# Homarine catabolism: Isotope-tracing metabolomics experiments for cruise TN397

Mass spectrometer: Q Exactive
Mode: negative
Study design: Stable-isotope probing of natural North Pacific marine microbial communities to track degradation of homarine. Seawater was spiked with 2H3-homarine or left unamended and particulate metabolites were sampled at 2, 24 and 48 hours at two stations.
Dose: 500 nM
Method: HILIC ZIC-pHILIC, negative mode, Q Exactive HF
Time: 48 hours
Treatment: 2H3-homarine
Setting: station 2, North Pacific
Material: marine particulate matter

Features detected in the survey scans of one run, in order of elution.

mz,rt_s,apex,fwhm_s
122.0349,510,3.4e5,20
66.0085,510,3.4e5,17
171.0668,510,3.0e5,13
147.0667,510,2.6e5,14
157.0511,510,2.6e5,11
90.0086,510,2.3e5,18
108.0192,510,2.3e5,13
159.0668,510,2.2e5,20
135.0667,510,2.1e5,6
108.0556,510,1.5e5,15
172.0621,510,1.4e5,9
177.0775,510,1.3e5,20
119.0240,510,1.3e5,7
173.0825,510,1.3e5,14
189.0774,510,1.2e5,22
179.0566,510,1.2e5,5
137.0459,510,1.0e5,10
202.0730,510,9.8e4,6
200.0936,510,9.6e4,6
161.0456,510,9.5e4,12
160.0621,510,9.5e4,5
162.0776,510,9.3e4,15
173.0461,510,9.3e4,7
188.0927,510,7.6e4,38
174.0777,510,7.5e4,18
216.0888,510,7.0e4,26
190.0728,510,7.0e4,30
183.0670,510,6.7e4,12
151.0616,510,6.7e4,19
205.0726,510,6.5e4,5
158.0463,510,6.3e4,14
225.0890,510,5.9e4,22
201.0774,510,5.9e4,15
94.0399,510,5.9e4,21
174.0666,510,5.8e4,23
143.0354,510,5.7e4,6
185.0825,510,5.7e4,33
148.0620,510,5.3e4,28
186.0433,510,5.3e4,25
213.0890,510,5.1e4,7
239.1062,510,5.1e4,45
119.0349,510,4.8e4,12
191.0568,510,4.7e4,11
165.0774,510,4.5e4,17
150.0299,510,4.5e4,12
232.9499,511,4.9e4,11
142.0401,511,4.7e4,7
61.0006,512,4.4e5,36
134.8936,512,3.5e5,92
326.0070,512,8.1e4,15
92.0324,512,4.5e4,24
94.0035,512,4.5e4,13
198.0781,513,8.9e4,43
160.0508,513,7.6e4,30
154.0865,513,5.2e4,5
147.0294,513,5.0e4,16
136.0394,514,9.8e4,12
133.0397,514,7.4e4,30
136.9904,514,6.0e4,12
168.0328,515,5.5e4,20
184.9942,515,5.0e4,7
170.9962,516,1.1e5,36
61.0270,516,6.7e4,6
61.0040,516,5.7e4,5
100.0029,516,4.9e4,41
284.2678,517,4.5e4,49
324.0092,518,1.0e5,13
61.9981,518,9.2e4,13
407.1560,518,5.6e4,24
245.0859,519,1.3e5,22
185.0215,519,5.5e4,4
214.0809,521,7.3e4,25
150.0551,521,5.7e4,19
258.0564,522,7.0e4,22
61.0271,522,6.7e4,7
169.8333,522,6.5e4,57
96.9206,522,5.4e4,20
259.1301,522,4.9e4,15
211.0971,522,4.9e4,6
167.0124,523,4.4e5,52
61.0010,523,3.1e5,12
98.0348,523,6.2e4,37
216.0288,523,4.7e4,13
180.0521,524,3.9e5,12
242.1037,524,5.0e4,32
78.9656,524,4.7e4,11
332.9161,524,4.7e4,23
61.0165,525,5.3e5,5
256.0594,525,2.4e5,16
278.0551,525,1.6e5,13
330.9192,525,1.3e5,20
242.0782,525,1.2e5,13
280.0595,525,6.4e4,16
96.9208,525,6.1e4,7
328.1688,525,5.7e4,22
134.8643,527,5.1e4,38
312.9086,528,8.1e4,29
61.0046,528,4.9e4,15
178.0363,529,7.1e4,13
280.0518,529,5.9e4,16
